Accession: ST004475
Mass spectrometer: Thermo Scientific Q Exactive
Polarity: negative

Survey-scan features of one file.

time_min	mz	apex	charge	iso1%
2.59	200.951	3.5e4	-	-
2.60	257.819	9.8e4	-	-
2.60	176.981	4.5e4	-	-
2.60	276.978	4.0e4	-	-
2.60	194.906	3.3e4	-	-
2.60	276.932	3.2e4	-	-
2.61	94.965	1.2e5	-	-
2.61	166.836	1.0e5	-	-
2.61	132.886	7.0e4	-	-
2.61	168.832	5.6e4	-	-
2.61	258.921	5.4e4	-	-
2.61	356.915	3.7e4	-	-
2.61	321.081	3.6e4	-	-
2.62	128.999	3.2e5	-	-
2.62	223.029	3.1e5	-	-
2.62	225.026	2.8e5	-	-
2.62	130.996	2.0e5	-	-
2.62	307.112	1.7e5	-	-
2.62	166.835	1.5e5	-	-
2.62	322.077	1.4e5	-	-
2.62	319.140	1.2e5	-	-
2.62	164.838	1.2e5	-	-
2.62	330.919	1.1e5	1	24
2.62	83.001	6.7e4	-	-
2.62	79.957	6.2e4	-	-
2.62	122.976	5.6e4	-	-
2.62	211.036	4.0e4	-	-
2.63	132.900	2.9e5	-	-
2.63	244.100	2.6e5	-	-
2.63	159.905	2.2e5	1	12
2.63	140.963	2.1e5	-	-
2.63	112.988	1.6e5	-	-
2.63	111.009	1.6e5	-	-
2.63	166.051	1.5e5	-	-
2.63	186.925	1.3e5	-	-
2.63	213.052	9.5e4	-	-
2.63	243.103	7.1e4	-	-
2.63	280.076	7.0e4	-	-
2.63	119.976	6.9e4	-	-
2.63	145.014	6.6e4	-	-
2.63	173.829	5.8e4	-	-
2.63	97.965	5.7e4	-	-
2.63	261.055	5.6e4	-	-
2.63	319.056	5.0e4	-	-
2.63	218.000	4.5e4	-	-
2.63	242.042	4.2e4	-	-
2.63	317.059	3.9e4	-	-
2.63	248.973	3.5e4	-	-
2.63	155.046	3.3e4	-	-
2.63	252.045	3.2e4	-	-
2.63	165.981	3.1e4	-	-
2.64	167.837	3.4e5	-	-
2.64	99.009	2.3e5	-	-
2.64	137.892	2.2e5	-	-
2.64	124.988	1.8e5	-	-
2.64	171.832	1.4e5	-	-
2.64	166.833	6.7e4	-	-
2.64	130.992	4.6e4	-	-
2.64	138.890	4.3e4	-	-
2.64	329.923	3.7e4	-	-
2.65	169.834	3.0e5	-	-
2.65	174.839	1.7e5	-	-
2.65	158.847	1.3e5	-	-
2.65	243.010	7.5e4	-	-
2.65	156.866	7.2e4	-	-
2.65	176.837	6.5e4	-	-
2.65	151.874	5.4e4	-	-
2.65	250.048	4.7e4	-	-
2.65	210.842	4.5e4	-	-
2.65	138.056	4.2e4	-	-
2.66	193.816	3.1e5	-	-
2.66	126.905	2.8e5	-	-
2.66	172.842	1.7e5	-	-
2.66	154.869	1.0e5	-	-
2.66	157.863	9.6e4	-	-
2.66	185.118	9.0e4	-	-
2.66	152.884	7.9e4	-	-
2.66	115.004	6.5e4	-	-
2.66	171.831	6.2e4	-	-
2.66	199.715	3.2e4	-	-
2.67	127.997	5.6e4	-	-
2.67	199.896	3.1e4	-	-
2.68	140.964	2.9e5	-	-
2.68	196.811	1.4e5	-	-
2.68	150.887	8.4e4	-	-
2.68	97.030	6.1e4	-	-
2.69	140.994	1.8e5	-	-
2.69	139.998	8.4e4	-	-
2.69	83.001	7.2e4	-	-
2.69	266.804	5.4e4	-	-
2.69	179.842	4.0e4	-	-
2.69	312.908	3.4e4	-	-
2.69	221.852	3.1e4	-	-
2.70	189.861	8.1e4	-	-
2.70	268.801	7.2e4	-	-
2.70	270.798	6.3e4	-	-
2.70	177.845	4.2e4	-	-
2.70	191.859	4.1e4	-	-
2.70	118.005	3.3e4	-	-
2.71	142.991	5.8e4	-	-
2.72	141.070	2.8e5	-	-
2.72	121.944	1.1e5	-	-
2.73	119.947	3.4e5	-	-
2.73	189.858	4.7e4	-	-
2.73	228.026	4.3e4	-	-
2.74	202.026	5.6e4	-	-
2.74	141.868	3.2e4	-	-
2.75	163.840	6.3e4	-	-
2.75	165.837	5.8e4	-	-
2.76	157.037	3.3e5	-	-
2.76	187.861	6.9e4	-	-
2.76	88.998	4.8e4	-	-
2.76	114.031	3.5e4	-	-
2.77	179.038	1.3e5	-	-
2.77	120.987	3.7e4	-	-
2.78	158.989	5.0e4	-	-
2.79	222.937	4.1e4	-	-
2.80	157.994	3.1e4	-	-
2.82	127.001	2.1e5	-	-
2.82	155.010	4.1e4	-	-
2.82	182.921	3.6e4	-	-
2.83	141.070	2.9e5	-	-
2.83	157.872	9.6e4	-	-
2.83	138.860	7.5e4	-	-
2.83	121.072	4.1e4	-	-
2.84	89.051	8.1e4	-	-
2.84	176.002	3.4e4	-	-
2.84	128.045	3.2e4	-	-
2.86	137.991	4.7e4	-	-
2.86	162.042	3.3e4	-	-
2.87	174.992	7.6e4	-	-
2.87	299.006	4.4e4	-	-
2.88	223.020	3.6e5	-	-
2.88	140.963	3.0e5	-	-
2.88	155.874	2.8e5	-	-
2.88	180.924	1.7e5	-	-
2.88	164.042	6.8e4	-	-
2.88	157.871	6.5e4	-	-
2.88	182.922	5.7e4	-	-
2.88	232.975	3.2e4	-	-
2.89	136.862	1.2e5	-	-
2.90	133.031	7.5e4	-	-
2.90	115.021	7.0e4	-	-
2.90	103.025	4.3e4	-	-
2.90	159.869	3.9e4	-	-
2.91	141.071	2.8e5	-	-
2.91	165.038	1.5e5	-	-
2.91	115.004	7.3e4	-	-
2.91	140.994	5.9e4	-	-
2.91	164.984	4.5e4	-	-
2.92	160.936	1.3e5	-	-
2.92	314.946	3.6e4	-	-
2.93	305.023	6.1e4	-	-
2.94	143.021	2.1e5	-	-
2.94	158.939	9.0e4	-	-
2.94	133.051	5.0e4	-	-
2.94	227.129	3.1e4	-	-
2.95	253.031	1.2e5	-	-
2.95	285.086	8.5e4	-	-
2.95	239.060	7.3e4	-	-
2.95	328.078	6.4e4	-	-
2.95	222.030	6.2e4	-	-
2.95	249.049	5.7e4	-	-
2.95	216.088	5.1e4	-	-
2.95	153.017	3.7e4	-	-
2.95	263.012	3.4e4	-	-
2.96	177.077	8.7e4	-	-
2.96	219.077	7.0e4	-	-
2.96	157.077	4.0e4	-	-
2.97	244.100	1.9e5	-	-
2.97	179.038	1.4e5	-	-
2.97	116.051	1.2e5	-	-
2.97	158.061	5.5e4	-	-
2.97	165.069	5.4e4	-	-
2.97	118.066	5.4e4	-	-
2.97	437.214	4.7e4	-	-
2.97	216.041	4.0e4	-	-
2.97	142.066	3.7e4	-	-
2.97	219.101	3.6e4	-	-
2.97	229.144	3.6e4	-	-
2.97	86.025	3.5e4	-	-
2.98	254.080	2.4e5	-	-
2.98	146.082	1.9e5	-	-
2.98	142.999	1.6e5	-	-
2.98	256.077	8.0e4	-	-
2.98	300.106	7.8e4	-	-
2.98	165.056	7.7e4	-	-
2.98	243.103	4.5e4	-	-
2.98	322.077	4.4e4	-	-
2.98	159.939	4.3e4	-	-
2.98	124.984	3.4e4	-	-
2.99	88.040	1.5e5	-	-
2.99	234.976	8.5e4	-	-
2.99	139.020	3.2e4	-	-
3.00	141.071	2.7e5	-	-
3.00	162.056	1.7e5	-	-
3.00	144.045	1.4e5	-	-
3.00	191.092	3.6e4	-	-
3.01	140.964	2.7e5	-	-
3.01	175.025	2.1e5	-	-
3.01	168.030	3.2e4	-	-
3.02	179.038	1.4e5	-	-
3.02	144.992	3.5e4	-	-
3.02	270.942	3.1e4	-	-
3.03	204.971	8.3e4	-	-
3.03	236.971	3.5e4	-	-
3.04	143.991	1.2e5	-	-
3.04	246.981	9.3e4	-	-
3.04	286.974	4.0e4	-	-
3.04	328.984	3.5e4	-	-
3.04	101.981	3.4e4	-	-
3.05	141.070	2.7e5	-	-
3.05	151.026	1.1e5	-	-
3.05	173.118	3.3e4	-	-
3.06	283.972	3.8e4	-	-
3.07	181.009	6.9e4	-	-
3.07	295.050	5.1e4	-	-
3.07	182.922	4.7e4	-	-
3.07	401.097	4.3e4	-	-
3.08	140.963	2.2e5	-	-
3.08	124.040	3.1e4	-	-
3.10	182.922	4.9e4	-	-
3.11	99.926	8.9e4	-	-
3.11	143.916	7.0e4	-	-
3.11	341.076	4.9e4	-	-
3.12	78.919	3.4e4	-	-
3.13	84.028	1.7e5	-	-
3.13	236.005	9.8e4	-	-
3.13	181.966	5.1e4	-	-
3.13	105.955	3.6e4	-	-
3.14	116.035	3.0e5	-	-
3.14	83.049	6.5e4	-	-
3.15	79.957	2.7e5	-	-
3.15	208.985	2.5e5	-	-
3.15	322.069	1.6e5	-	-
3.15	74.024	1.1e5	-	-
3.15	142.051	5.9e4	-	-
3.15	225.113	3.1e4	-	-
3.16	130.135	2.8e5	-	-
3.16	163.061	3.8e4	-	-
3.17	254.015	2.3e5	-	-
3.17	215.104	5.1e4	-	-
3.17	156.067	3.5e4	-	-
3.18	134.866	3.2e5	-	-
3.18	319.094	2.2e5	-	-
3.18	102.020	1.1e5	-	-
3.18	301.129	3.6e4	-	-
3.18	349.187	3.3e4	-	-
3.19	131.084	1.2e5	-	-
3.19	181.029	8.8e4	-	-
3.19	177.040	5.3e4	-	-
3.19	247.119	4.9e4	-	-
3.19	121.072	4.5e4	-	-
3.19	349.081	3.5e4	-	-
3.19	513.665	3.4e4	-	-
3.20	384.088	2.7e5	1	11
3.20	259.073	1.9e5	-	-
3.20	173.045	1.8e5	-	-
3.20	105.019	1.2e5	-	-
3.20	144.030	1.2e5	-	-
3.20	181.014	1.1e5	-	-
3.20	238.091	1.0e5	-	-
3.20	217.072	9.2e4	-	-
3.20	497.172	9.2e4	-	-
3.20	167.021	8.6e4	-	-
3.20	279.094	7.6e4	-	-
3.20	299.092	7.0e4	-	-
3.20	275.114	6.0e4	-	-
3.20	454.198	5.3e4	-	-
3.20	257.103	5.3e4	-	-
3.20	215.067	5.0e4	-	-
3.20	229.072	5.0e4	-	-
3.20	144.067	5.0e4	-	-
3.20	319.140	4.8e4	-	-
3.20	196.073	4.8e4	-	-
3.20	185.045	4.6e4	-	-
3.20	425.171	4.5e4	-	-
3.20	156.030	4.1e4	-	-
3.20	139.051	4.0e4	-	-
3.20	294.094	3.5e4	-	-
3.20	245.066	3.3e4	-	-
3.21	305.045	3.0e5	1	15
3.21	171.066	2.6e5	-	-
3.21	114.936	2.2e5	-	-
3.21	231.087	1.7e5	-	-
3.21	350.109	1.4e5	-	-
3.21	527.134	1.2e5	-	-
3.21	245.103	1.2e5	-	-
3.21	173.093	1.2e5	-	-
3.21	201.113	1.2e5	-	-
3.21	173.057	1.1e5	-	-
3.21	217.108	1.0e5	-	-
3.21	182.997	1.0e5	-	-
3.21	238.088	1.0e5	-	-
3.21	191.020	9.2e4	-	-
3.21	250.068	8.6e4	-	-
3.21	182.046	8.5e4	-	-
3.21	147.030	8.4e4	-	-
3.21	200.020	8.1e4	-	-
3.21	149.045	7.8e4	-	-
3.21	262.003	7.7e4	-	-
3.21	475.190	7.7e4	-	-
3.21	213.077	7.2e4	-	-
3.21	199.038	7.0e4	-	-
3.21	200.986	6.4e4	-	-
3.21	229.108	6.3e4	-	-
3.21	230.103	5.8e4	-	-
3.21	191.056	5.6e4	-	-
3.21	215.129	5.4e4	-	-
3.21	126.020	5.4e4	-	-
3.21	360.071	5.3e4	-	-
3.21	271.119	5.2e4	-	-
3.21	199.061	5.1e4	-	-
3.21	247.082	4.5e4	-	-
3.21	259.082	4.0e4	-	-
3.21	132.030	4.0e4	-	-
3.21	127.052	4.0e4	-	-
3.21	286.141	3.8e4	-	-
3.21	227.093	3.7e4	-	-
3.21	224.803	3.6e4	-	-
3.21	164.000	3.6e4	-	-
3.21	133.014	3.5e4	-	-
3.21	333.043	3.5e4	-	-
3.21	141.092	3.4e4	-	-
3.21	209.049	3.3e4	-	-
3.21	197.082	3.2e4	-	-
3.21	209.012	3.1e4	-	-
3.22	96.960	2.8e5	-	-
3.22	99.006	2.5e5	-	-
3.22	154.966	2.3e5	-	-
3.22	249.022	2.1e5	-	-
3.22	278.070	1.9e5	-	-
3.22	125.007	1.8e5	-	-
3.22	157.051	1.6e5	-	-
3.22	175.061	1.6e5	-	-
3.22	263.114	1.4e5	-	-
3.22	184.958	1.2e5	-	-
3.22	337.044	1.1e5	-	-
3.22	207.956	1.1e5	-	-
3.22	250.039	8.3e4	-	-
3.22	195.033	8.2e4	-	-
3.22	201.040	8.0e4	-	-
3.22	106.981	8.0e4	-	-
3.22	215.056	7.7e4	-	-
3.22	199.969	7.0e4	-	-
3.22	276.055	6.9e4	-	-
3.22	172.025	6.2e4	-	-
3.22	181.018	5.0e4	-	-
3.22	167.046	4.5e4	-	-
3.22	160.070	4.0e4	-	-
3.22	305.124	3.8e4	-	-
3.22	158.020	3.6e4	-	-
3.22	531.084	3.5e4	-	-
3.22	170.046	3.1e4	-	-
3.23	122.976	2.5e5	-	-
3.23	203.092	1.2e5	-	-
3.23	125.004	8.2e4	-	-
3.23	179.056	7.4e4	-	-
3.23	168.981	6.7e4	-	-
3.23	261.098	5.9e4	-	-
3.23	273.098	4.6e4	-	-
3.23	149.061	4.3e4	-	-
3.23	157.014	4.1e4	-	-
3.23	167.002	4.0e4	-	-
3.23	137.987	3.9e4	-	-
3.23	525.665	3.9e4	-	-
3.23	81.953	3.5e4	-	-
3.23	135.895	3.4e4	-	-
3.24	271.004	3.2e5	-	-
3.24	252.055	3.1e5	-	-
3.24	219.087	2.2e5	-	-
3.24	132.092	1.8e5	-	-
3.24	236.975	1.2e5	-	-
3.24	237.210	1.0e5	-	-
3.24	138.971	9.3e4	-	-
3.24	82.041	8.1e4	-	-
3.24	124.991	7.8e4	-	-
3.24	203.056	7.6e4	-	-
3.24	249.098	7.4e4	-	-
3.24	239.023	4.1e4	-	-
3.24	96.977	3.6e4	-	-
3.24	198.992	3.6e4	-	-
3.24	123.045	3.6e4	-	-
3.24	294.065	3.4e4	-	-
3.25	173.082	2.9e5	-	-
3.25	187.061	2.5e5	-	-
3.25	71.014	1.8e5	-	-
3.25	127.077	1.0e5	-	-
3.25	136.892	9.3e4	-	-
3.25	143.035	7.8e4	-	-
3.25	125.097	7.3e4	-	-
3.25	95.980	4.7e4	-	-
3.25	80.965	4.3e4	-	-
3.25	287.114	3.8e4	-	-
3.25	166.018	3.7e4	-	-
3.25	266.081	3.3e4	-	-
3.26	134.895	2.9e5	-	-
3.26	205.072	2.8e5	-	-
3.26	201.077	1.8e5	-	-
3.26	101.061	1.7e5	-	-
